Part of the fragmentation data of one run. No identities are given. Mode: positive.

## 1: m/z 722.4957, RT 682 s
major [above 20% of base peak]: 685.4367, 663.4539, 608.3880, 607.3925, 552.3281, 551.3253, 495.2613
moderate [5-20%]: 720.5320, 685.3683, 664.4500, 641.5548, 496.2599, 439.2333, 439.2013

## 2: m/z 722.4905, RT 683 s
major [above 20% of base peak]: 608.3955, 607.3907, 552.3297, 551.3282, 495.2649
moderate [5-20%]: 685.4388, 664.4549, 663.4541, 553.3304, 496.2693, 439.2000
minor [below 5%]: 720.5979

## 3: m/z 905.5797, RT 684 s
major [above 20% of base peak]: 905.5768, 903.6144, 903.5605
moderate [5-20%]: 902.5422, 610.2764, 592.2686, 591.2664, 555.2394, 395.1740, 340.1111, 339.1078, 293.1680
minor [below 5%]: 902.6777, 609.2654

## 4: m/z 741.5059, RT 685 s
major [above 20% of base peak]: 741.5040
moderate [5-20%]: 738.6214, 685.4287
minor [below 5%]: 739.5051, 731.2611, 686.4434, 631.5901, 482.3768, 423.3561, 385.3274, 371.1753, 293.2241, 259.2421, 188.1491

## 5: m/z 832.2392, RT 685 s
major [above 20% of base peak]: 415.0340, 359.0269, 356.0691, 355.0686, 299.0610, 281.0502, 239.0943, 221.0841
moderate [5-20%]: 429.0871, 416.0409, 357.0680, 341.0166, 300.0654, 225.0441

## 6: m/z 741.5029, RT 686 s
major [above 20% of base peak]: 741.5075
minor [below 5%]: 739.6277, 739.5468, 738.6234, 686.4769, 685.4270, 417.2768, 385.3346, 369.2542, 325.2026, 309.1468, 283.1602, 268.1775, 215.1794

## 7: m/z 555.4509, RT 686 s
major [above 20% of base peak]: 555.4500
minor [below 5%]: 553.4118, 537.4412, 515.0168, 510.4876, 498.4416, 483.4046, 476.4471, 450.4252, 424.3579, 355.0656, 267.0111, 220.0858, 218.0452

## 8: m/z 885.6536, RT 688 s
major [above 20% of base peak]: 885.6525
moderate [5-20%]: 883.6989, 882.6782, 872.5358, 777.6740, 761.0663, 711.6405, 706.6326, 617.5345, 609.2636, 549.3335, 453.2339, 337.2651, 197.1489

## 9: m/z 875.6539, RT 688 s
major [above 20% of base peak]: 875.6553, 873.6312
moderate [5-20%]: 873.6747, 763.5264, 598.2834, 299.0665, 217.1045
minor [below 5%]: 617.5118, 592.2791, 553.3303, 249.0864, 240.0974, 222.0860, 205.0471

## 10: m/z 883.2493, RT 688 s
major [above 20% of base peak]: 881.7382, 881.6923, 881.6460, 881.3942, 880.6780, 814.9892, 788.6115, 724.6469, 519.3416, 443.8031, 426.3364, 220.2132, 218.1690, 217.1063

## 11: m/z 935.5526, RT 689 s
major [above 20% of base peak]: 935.5513, 933.5669, 639.2805, 638.2703, 579.2630, 534.2574
moderate [5-20%]: 933.7157, 918.5352, 875.7139, 657.2507, 623.2715, 607.2552, 580.2690, 503.2428

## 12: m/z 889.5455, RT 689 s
major [above 20% of base peak]: 889.5535, 887.6629, 887.5298, 886.6722, 612.2449, 611.2503, 593.2750, 551.2258
moderate [5-20%]: 885.6544, 724.6390, 706.6298, 610.2679, 610.2343, 577.5150

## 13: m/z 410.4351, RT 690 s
major [above 20% of base peak]: 410.4327
moderate [5-20%]: 408.3949, 392.4231, 391.2055, 278.0134, 270.2754, 261.1318

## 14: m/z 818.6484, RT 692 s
major [above 20% of base peak]: 818.6480
moderate [5-20%]: 816.0948, 814.5650, 707.5276, 706.5193, 706.4688, 663.5417, 662.5345, 660.5137, 392.2775, 306.1461, 299.0611, 295.0788, 241.2347

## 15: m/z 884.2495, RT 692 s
major [above 20% of base peak]: 881.6978, 881.6080, 824.7684, 824.6595, 822.5939, 714.4911, 599.4280, 581.3868, 575.4041, 366.1912, 352.1839, 335.1486, 333.1410, 291.2219

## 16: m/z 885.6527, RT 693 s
major [above 20% of base peak]: 885.6486
moderate [5-20%]: 883.6794, 882.7302, 882.6846, 871.5342, 773.5336, 771.5937, 615.4868, 610.2778, 609.2742, 607.2782, 566.4819, 279.0864, 196.1114

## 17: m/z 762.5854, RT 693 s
major [above 20% of base peak]: 762.5864, 650.4620, 606.4669
moderate [5-20%]: 760.5897, 759.5792, 706.6468, 607.4760, 494.3425, 492.3311, 433.3217, 433.2968, 423.3750, 351.2520, 234.1482

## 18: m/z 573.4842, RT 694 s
major [above 20% of base peak]: 573.4839
minor [below 5%]: 541.4232, 540.4449, 527.2114, 522.4544, 500.4942, 499.4170, 485.3882, 454.4426, 425.4095, 395.3739, 275.1646, 249.1110, 193.1155

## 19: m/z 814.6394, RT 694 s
major [above 20% of base peak]: 811.5825, 706.5222, 662.5323, 660.5247, 407.2761, 369.1573, 313.0895, 296.0913, 295.0794, 293.0610, 277.0717, 267.0818, 249.0756, 221.0888

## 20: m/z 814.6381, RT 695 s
major [above 20% of base peak]: 811.6754, 706.5270, 369.1603, 323.1513, 313.0935, 295.0794, 267.0839, 249.0730
moderate [5-20%]: 705.4821, 643.4999, 351.1382, 294.9995, 285.0946, 277.0726

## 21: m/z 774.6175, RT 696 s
major [above 20% of base peak]: 772.5938, 718.5983, 708.6353, 707.6348, 706.6342
moderate [5-20%]: 719.6158, 706.7620, 645.5109, 495.3714, 486.2651, 390.2606, 355.0754, 321.2090, 299.0619

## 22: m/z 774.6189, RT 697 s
major [above 20% of base peak]: 772.5892, 708.6344, 707.6288, 706.6277
moderate [5-20%]: 771.5839, 731.6097, 729.6304, 719.6030, 718.5791, 709.6239, 626.4531, 605.4949, 505.3087, 434.3194

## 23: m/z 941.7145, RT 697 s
major [above 20% of base peak]: 941.7172, 923.5292, 558.2247
moderate [5-20%]: 939.6338, 939.1331, 938.7440, 873.6920, 821.5704, 695.3049, 644.2571, 643.2626, 597.4895, 503.2391, 370.2578

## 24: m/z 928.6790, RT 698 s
major [above 20% of base peak]: 928.6911, 926.6579, 926.5462, 925.5427, 924.7603, 924.5344, 867.6724, 799.5552
moderate [5-20%]: 925.7072, 868.6433, 866.6557, 800.5510, 759.5192, 520.2536

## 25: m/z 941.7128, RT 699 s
major [above 20% of base peak]: 941.7101
moderate [5-20%]: 939.5516, 937.5767, 923.5370, 816.5515, 700.2852, 695.2908, 643.2443, 504.2552, 503.2429, 419.2107, 359.2455, 349.0877, 275.0845

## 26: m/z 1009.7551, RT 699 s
major [above 20% of base peak]: 406.1824, 391.2773, 342.1659
moderate [5-20%]: 1007.7196, 1006.6957, 954.6909, 952.6660, 477.3146, 422.1905, 407.1907, 388.1693, 349.1208, 299.0560, 285.0074

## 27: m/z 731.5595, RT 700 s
major [above 20% of base peak]: 731.5514, 434.3132, 433.3068
moderate [5-20%]: 729.5495, 728.5936, 728.5331, 702.5850, 665.5109, 651.4520, 615.4906, 577.7802, 433.3567, 361.1950, 319.2247

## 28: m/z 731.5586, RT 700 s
major [above 20% of base peak]: 731.5492, 729.5422, 434.3104, 433.3083
moderate [5-20%]: 729.6683, 675.5806, 550.5247, 518.3712, 472.1074, 431.2998, 321.2358, 239.0948, 224.0680, 177.1638

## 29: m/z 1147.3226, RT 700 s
major [above 20% of base peak]: 503.0976, 447.1226, 445.1133, 430.1009, 430.0783, 429.0863, 373.0972, 372.0944, 371.0974, 361.0223, 357.0674, 356.0679, 355.0693, 299.0586

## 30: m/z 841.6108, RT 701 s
major [above 20% of base peak]: 839.6164, 782.5863, 773.6072, 706.6362, 683.6467, 664.6213, 619.5223, 573.3737, 569.8210, 461.3177, 348.2854, 347.2799, 229.1480, 209.1171

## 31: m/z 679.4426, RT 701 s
major [above 20% of base peak]: 644.4700, 643.4620
moderate [5-20%]: 677.4195, 676.7755, 645.4876, 621.4909, 551.3192, 495.2679, 289.2813, 233.0724
minor [below 5%]: 609.3823, 607.3858, 584.5455, 497.2591

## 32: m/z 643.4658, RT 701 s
major [above 20% of base peak]: 643.4645, 233.0754
moderate [5-20%]: 641.5120, 641.4293, 640.4358, 622.4760, 617.9357, 605.4615, 543.4478, 512.5073, 387.3407, 364.3569, 234.0904
minor [below 5%]: 611.6332

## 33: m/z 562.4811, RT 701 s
major [above 20% of base peak]: 562.4736
moderate [5-20%]: 560.4760, 560.3400, 559.5150, 531.4490, 489.4812, 474.4339, 191.1871
minor [below 5%]: 560.5168, 532.4506, 488.4453, 333.1689, 310.3111, 210.0528

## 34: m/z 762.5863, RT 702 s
major [above 20% of base peak]: 762.5844, 650.4558
moderate [5-20%]: 759.5700, 651.4658, 606.4742
minor [below 5%]: 760.5502, 605.4568, 604.4584, 538.3362, 495.3494, 494.3458, 492.3357, 418.2567, 306.1298

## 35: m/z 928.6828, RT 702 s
major [above 20% of base peak]: 928.6807, 926.6609, 925.5449
moderate [5-20%]: 926.5333, 925.7572, 925.7057, 924.7586, 647.2354, 395.2470
minor [below 5%]: 873.7035, 872.6155, 868.6727, 814.5314, 609.2612

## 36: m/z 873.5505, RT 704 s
major [above 20% of base peak]: 873.5465, 870.7104
moderate [5-20%]: 871.6153, 870.5883, 869.5443, 866.4963, 602.4143, 596.2817, 493.3906, 487.3565, 475.3045, 397.3188, 283.0828, 263.2405

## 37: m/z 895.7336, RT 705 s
major [above 20% of base peak]: 895.7329
moderate [5-20%]: 893.7538, 893.6998, 859.7766, 843.6057, 756.4085, 617.4931, 615.4888, 614.4867, 609.4171, 600.5079, 552.3562, 497.2820, 292.0921

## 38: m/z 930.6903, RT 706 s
major [above 20% of base peak]: 930.6922, 928.6799, 926.5497
moderate [5-20%]: 928.5486, 927.6788, 927.5446, 868.6579, 610.2675, 609.2705, 591.2554
minor [below 5%]: 927.7625, 926.6824, 908.5409, 869.6570

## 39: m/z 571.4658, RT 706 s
major [above 20% of base peak]: 571.4708
moderate [5-20%]: 569.4671, 568.5635, 550.9965, 537.4639, 514.4207, 513.5124, 462.9289, 459.3548, 437.1910, 391.2000, 365.0019, 355.0643, 235.0932

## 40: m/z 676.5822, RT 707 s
major [above 20% of base peak]: 676.5797
moderate [5-20%]: 674.5917, 674.5527, 673.6477, 673.5580, 621.5300, 582.4596, 489.2680, 474.3188, 431.9295, 275.1266, 267.1890, 233.0654, 211.9026

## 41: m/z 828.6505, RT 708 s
major [above 20% of base peak]: 285.0956, 267.0870
moderate [5-20%]: 826.6096, 825.6706, 825.6295, 771.5820, 397.2159, 395.1951, 349.2453, 283.0795, 281.1582, 268.1003, 265.0811, 205.0531

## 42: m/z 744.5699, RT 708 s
major [above 20% of base peak]: 741.5112, 677.5820, 676.5807
moderate [5-20%]: 742.5859, 742.5446, 741.5584, 678.5812, 425.3703, 423.3690, 351.1779, 276.0785, 265.2491, 225.0690, 176.1503

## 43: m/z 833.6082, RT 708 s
major [above 20% of base peak]: 833.6072, 831.5956, 285.0960
moderate [5-20%]: 774.6049, 773.5928, 661.4669, 286.1057, 267.0818
minor [below 5%]: 771.5854, 721.4869, 355.0634, 268.0877, 241.0948, 203.0726

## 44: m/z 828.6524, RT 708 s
major [above 20% of base peak]: 285.0963, 268.0910, 267.0865
moderate [5-20%]: 826.5821, 825.6755, 710.4448, 379.2110, 325.0904, 309.2767, 307.0772, 286.0989, 283.0741, 265.0658, 239.0904

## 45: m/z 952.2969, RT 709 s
major [above 20% of base peak]: 238.0806, 237.0785
moderate [5-20%]: 950.7111, 949.7122, 949.5721, 707.2994, 608.4160, 517.2607, 380.1732, 355.0621, 313.0903, 311.1016, 239.0737, 225.0509

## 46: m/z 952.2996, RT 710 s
major [above 20% of base peak]: 238.0809, 237.0793
moderate [5-20%]: 950.7078, 950.5749, 949.5684, 707.3115, 622.2820, 621.2565, 517.2676, 311.0951, 239.0768, 223.0635
minor [below 5%]: 708.2968, 355.0641

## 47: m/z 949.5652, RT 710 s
major [above 20% of base peak]: 237.0791
moderate [5-20%]: 949.5599, 946.6572, 708.3055, 707.3076, 621.2584, 615.4927, 535.2625, 518.2708, 517.2681, 311.0941, 239.0754, 238.0794
minor [below 5%]: 599.5078

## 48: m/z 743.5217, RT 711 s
major [above 20% of base peak]: 743.5214
moderate [5-20%]: 741.7032, 741.5824, 741.5279, 740.7004, 681.5564, 676.5823, 573.4865, 539.0185, 351.1776, 317.1897, 259.2446, 259.1399, 185.0817

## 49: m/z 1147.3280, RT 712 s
major [above 20% of base peak]: 506.1003, 503.0995, 445.1181, 431.0820, 430.0871, 429.0868, 415.0426, 373.0962, 371.0937, 359.0270, 355.0708, 299.0624, 281.0494, 239.0956

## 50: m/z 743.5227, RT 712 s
major [above 20% of base peak]: 743.5185
moderate [5-20%]: 741.7087, 645.5058, 633.4288, 627.4443, 619.4384, 617.4475, 575.4307, 530.8525, 522.4850, 281.2299, 259.1735, 242.1300, 201.1665

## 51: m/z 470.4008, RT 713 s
major [above 20% of base peak]: 470.3997
moderate [5-20%]: 433.2216, 204.0981, 190.0812
minor [below 5%]: 406.9743

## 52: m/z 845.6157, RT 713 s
major [above 20% of base peak]: 844.0623, 843.7537, 843.7044, 843.6359, 617.4592, 531.2538, 502.2360, 494.3643, 367.2187, 349.9682, 334.6954, 333.2008, 234.0870, 213.1497

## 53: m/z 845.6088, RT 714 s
major [above 20% of base peak]: 845.6049, 843.7598, 843.6385
moderate [5-20%]: 843.9180, 841.6476, 807.9946, 797.5819, 627.4500, 567.3953, 496.1697, 479.3630, 369.2375, 291.1913, 230.0957

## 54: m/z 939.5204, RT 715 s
major [above 20% of base peak]: 937.7449, 935.6426, 837.5261, 836.5162, 835.5065, 815.5352, 814.5328, 813.5272, 477.2704
moderate [5-20%]: 939.5270, 936.7039, 936.5896, 816.5501, 557.2495

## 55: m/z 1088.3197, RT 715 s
major [above 20% of base peak]: 430.0877, 429.0900, 415.0371, 372.1019, 371.0974, 359.0289, 356.0667, 355.0695, 299.0607, 237.0787
moderate [5-20%]: 357.0634, 341.0153, 286.0077, 238.0768

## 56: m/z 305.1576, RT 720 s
major [above 20% of base peak]: 305.1564
moderate [5-20%]: 289.1608, 288.1615, 287.1208, 278.1646, 233.9014, 205.1797
minor [below 5%]: 194.0671

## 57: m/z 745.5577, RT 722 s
major [above 20% of base peak]: 745.5561
moderate [5-20%]: 634.4330, 633.4282
minor [below 5%]: 743.5312, 635.4447, 620.4582, 617.4941, 521.3102, 411.2018, 269.2079, 257.0616, 241.0583, 240.0567, 239.0555

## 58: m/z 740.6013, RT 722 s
major [above 20% of base peak]: 239.0548, 221.0459
moderate [5-20%]: 738.6197, 738.5186, 737.6116, 633.4304, 257.0663, 240.0605, 195.0596, 193.0518
minor [below 5%]: 409.4189, 258.0670, 241.0667, 235.1382

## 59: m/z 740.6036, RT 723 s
major [above 20% of base peak]: 239.0544, 221.0432
moderate [5-20%]: 601.5107, 257.0659, 240.0607, 195.0699, 193.0525
minor [below 5%]: 737.6169, 737.4463, 633.4230, 573.4963, 367.1557, 241.0748, 211.0596

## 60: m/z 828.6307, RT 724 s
major [above 20% of base peak]: 828.6310, 391.2810
moderate [5-20%]: 575.4310, 480.3249, 392.2821
minor [below 5%]: 716.5107, 481.3350, 368.2131, 350.2021, 340.2082, 279.1559, 267.1553, 265.0733, 262.2544

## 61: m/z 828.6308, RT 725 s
major [above 20% of base peak]: 828.6313, 391.2826
moderate [5-20%]: 716.4977, 575.4291, 392.2852, 279.1407, 254.1481, 207.1336
minor [below 5%]: 611.4629, 481.3346, 480.3408, 393.2884, 350.1969, 340.2033

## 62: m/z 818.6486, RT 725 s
major [above 20% of base peak]: 818.6472, 706.5276
moderate [5-20%]: 809.0609, 707.5342, 662.5417, 660.5188, 645.5045, 594.4109, 592.4985, 591.5292, 591.4938, 579.2836, 418.2522, 306.1430

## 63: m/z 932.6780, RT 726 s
major [above 20% of base peak]: 932.6801, 846.5626
moderate [5-20%]: 930.6995, 929.7427, 929.6876, 928.7034, 902.5519, 901.5547, 864.4786, 847.5664, 808.5179, 636.4955, 621.2747, 517.2589

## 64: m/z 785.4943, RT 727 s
major [above 20% of base peak]: 785.4876, 770.5029, 768.4788, 767.4877, 615.4889, 614.4778, 613.4800, 612.4725, 611.4596, 595.4754, 575.5009, 195.0029, 185.0857, 184.0692

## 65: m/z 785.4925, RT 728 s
major [above 20% of base peak]: 767.4630, 616.4998, 614.4671, 613.4710, 611.4629, 596.4813, 595.4672, 576.5065, 575.4929, 573.4854, 487.2404, 208.0029, 195.0029, 184.0706

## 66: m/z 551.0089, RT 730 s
major [above 20% of base peak]: 548.4630, 547.4766, 507.8732, 488.4634, 458.2535, 454.2860, 442.4755, 441.9623, 432.4486, 394.9589, 368.4522, 355.9819, 270.8662, 225.2158

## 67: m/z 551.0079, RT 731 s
major [above 20% of base peak]: 545.9514, 497.4804, 451.4865, 436.9642, 433.4865, 431.5186, 415.9673, 411.8620, 375.9926, 321.1878, 311.9435, 250.8551, 238.9475, 168.9441

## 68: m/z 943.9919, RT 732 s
major [above 20% of base peak]: 943.9933, 682.6384
moderate [5-20%]: 902.0012, 758.9076, 687.6159, 680.9196, 680.6447, 609.4485, 561.0656, 527.9338, 434.2379, 361.1082, 338.2768, 280.2588

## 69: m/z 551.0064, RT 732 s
major [above 20% of base peak]: 503.8730, 497.4710, 481.9814, 460.6816, 432.4667, 431.5017, 423.4496, 421.9929, 416.4735, 398.9773, 385.4747, 368.9421, 368.4518, 321.9765

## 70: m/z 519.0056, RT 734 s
major [above 20% of base peak]: 515.9827, 480.4760, 462.1673, 434.9478, 433.9372, 433.3583, 424.4709, 423.4749, 395.4855, 390.7164, 367.7997, 277.3241, 242.9186, 232.9304

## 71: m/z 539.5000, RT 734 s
major [above 20% of base peak]: 520.7819, 453.9665, 451.4902, 449.4789, 437.1440, 433.4715, 421.7939, 411.0239, 395.4764, 386.4661, 344.2707, 309.8387, 286.8596, 175.9889

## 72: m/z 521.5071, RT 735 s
major [above 20% of base peak]: 480.4994, 471.2077, 453.2500, 451.4884, 442.4789, 424.4730, 414.4704, 404.4776, 395.4821, 385.4742, 377.9813, 377.4645, 368.9677, 232.9256

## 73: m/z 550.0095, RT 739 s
major [above 20% of base peak]: 545.9498, 517.9825, 497.4884, 457.8618, 454.9369, 453.9446, 432.4905, 431.4927, 425.7223, 424.9991, 398.9557, 376.0070, 355.2490, 214.9156

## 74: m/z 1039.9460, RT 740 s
major [above 20% of base peak]: 1039.9520, 1022.9586, 1021.9370, 995.9460, 977.9648, 922.0077, 789.9852, 764.5251
moderate [5-20%]: 1029.8993, 1023.9815, 996.9520, 979.0317, 978.9423, 928.9263

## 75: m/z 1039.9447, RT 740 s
major [above 20% of base peak]: 1039.9403, 1021.9386, 1005.9511, 996.9595, 995.9719, 977.9534, 922.0035, 280.8916
moderate [5-20%]: 1022.9601, 1019.9605, 915.9699, 897.9803, 830.0926, 448.7449

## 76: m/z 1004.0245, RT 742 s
major [above 20% of base peak]: 944.9848, 943.9929
moderate [5-20%]: 1001.9401, 921.9924, 883.3950, 858.4258, 845.9291, 823.1465, 480.7550, 474.3017, 466.2090, 246.9146, 214.9213, 210.9665

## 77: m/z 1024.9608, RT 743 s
major [above 20% of base peak]: 1024.9648, 1011.9510, 1011.9035, 1005.9810, 1004.0137, 1003.9333, 1002.9680, 1001.9409, 985.9124, 983.9311, 922.0173
moderate [5-20%]: 1004.9432, 790.0001, 505.7850

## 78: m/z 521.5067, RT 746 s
major [above 20% of base peak]: 489.4816, 475.0707, 451.4897, 442.4884, 425.3106, 424.4691, 393.8530, 386.9872, 386.4778, 377.4659, 368.8475, 368.4307, 348.7948, 312.9794

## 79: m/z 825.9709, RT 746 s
major [above 20% of base peak]: 825.9647
moderate [5-20%]: 823.0129, 822.0065, 748.7009, 709.1366, 642.1979, 638.6242, 621.0357, 581.9282, 539.9256, 473.8922, 455.9383, 358.8966, 277.9684

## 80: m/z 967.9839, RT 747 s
major [above 20% of base peak]: 923.0159, 922.0056, 404.8112
moderate [5-20%]: 950.4597, 931.4808, 902.0206, 901.9354, 800.6124, 790.9850, 789.9899, 779.8837, 744.5620, 727.0939, 677.9869

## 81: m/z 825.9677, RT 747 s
major [above 20% of base peak]: 825.9667
moderate [5-20%]: 822.0212, 785.8742, 692.2818, 686.1517, 683.8567, 669.3357, 620.8167, 600.9486, 543.9811, 478.8106, 384.1877, 332.9354, 246.9045

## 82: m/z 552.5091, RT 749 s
major [above 20% of base peak]: 545.9563, 523.9503, 505.8639, 462.9772, 438.2808, 424.4711, 423.9793, 422.4795, 395.4780, 331.2292, 327.8122, 267.9966, 213.0456, 182.0177

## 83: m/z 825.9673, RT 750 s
major [above 20% of base peak]: 825.9665
moderate [5-20%]: 823.0615, 823.0054, 822.0310, 738.6735, 591.8198, 587.2107, 582.8088, 581.0296, 460.7590, 416.8406, 313.9868, 298.3409, 254.0635

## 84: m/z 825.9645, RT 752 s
major [above 20% of base peak]: 825.9675, 822.0126, 483.3311
moderate [5-20%]: 742.4389, 683.8045, 683.4799, 671.8918, 645.8641, 637.5775, 610.7778, 603.7979, 557.2081, 518.6673, 472.7316

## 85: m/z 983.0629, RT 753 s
major [above 20% of base peak]: 923.0068, 922.0074
moderate [5-20%]: 937.9297, 936.9408, 924.0291, 923.0604, 922.1030, 808.7095, 750.8469, 526.9977, 494.3488, 447.9162, 358.0734, 335.9779

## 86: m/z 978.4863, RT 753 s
major [above 20% of base peak]: 922.0237
moderate [5-20%]: 923.0287, 868.5657, 820.6724, 792.6295, 759.5762, 635.9205, 573.1032, 516.1345, 500.8006, 464.8047, 458.2078, 447.9733, 239.0929

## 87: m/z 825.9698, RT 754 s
major [above 20% of base peak]: 825.9673
moderate [5-20%]: 823.0254, 822.0407, 674.5698, 651.7664, 627.7628, 579.2776, 555.1594, 536.7357, 470.9382, 368.9758, 353.1923, 224.9841, 206.9855

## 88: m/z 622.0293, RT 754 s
major [above 20% of base peak]: 622.0288
moderate [5-20%]: 551.1445, 484.7790, 469.1492, 467.1182, 440.8279, 400.9577, 378.8613, 364.9534, 343.2087, 305.9116, 304.8896, 256.9161, 246.9082

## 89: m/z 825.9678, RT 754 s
major [above 20% of base peak]: 825.9615
moderate [5-20%]: 823.0269, 712.6639, 693.9761, 678.2635, 672.7249, 664.6959, 651.2369, 602.6339, 577.3027, 567.7850, 472.8579, 418.8189, 320.9459

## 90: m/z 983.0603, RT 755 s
major [above 20% of base peak]: 922.0184
moderate [5-20%]: 948.9766, 943.9957, 923.0178, 922.1281, 902.0609, 845.6016, 802.8356, 779.2073, 752.2536, 741.6365, 646.0678, 521.8970, 399.2617

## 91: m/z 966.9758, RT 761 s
major [above 20% of base peak]: 923.0219, 922.0134
moderate [5-20%]: 922.1241, 884.6251, 790.7709, 780.7186, 777.9370, 747.2995, 742.1639, 666.6846, 658.8549, 505.7781, 480.9724, 245.1187

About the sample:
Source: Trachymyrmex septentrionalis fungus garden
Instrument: maXis
Study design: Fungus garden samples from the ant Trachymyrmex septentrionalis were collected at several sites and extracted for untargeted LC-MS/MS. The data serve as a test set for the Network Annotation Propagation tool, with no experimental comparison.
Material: fungus garden
Extract: dichloromethane/methanol
Method: C18 reversed phase, ESI, maXis Q-TOF
Study: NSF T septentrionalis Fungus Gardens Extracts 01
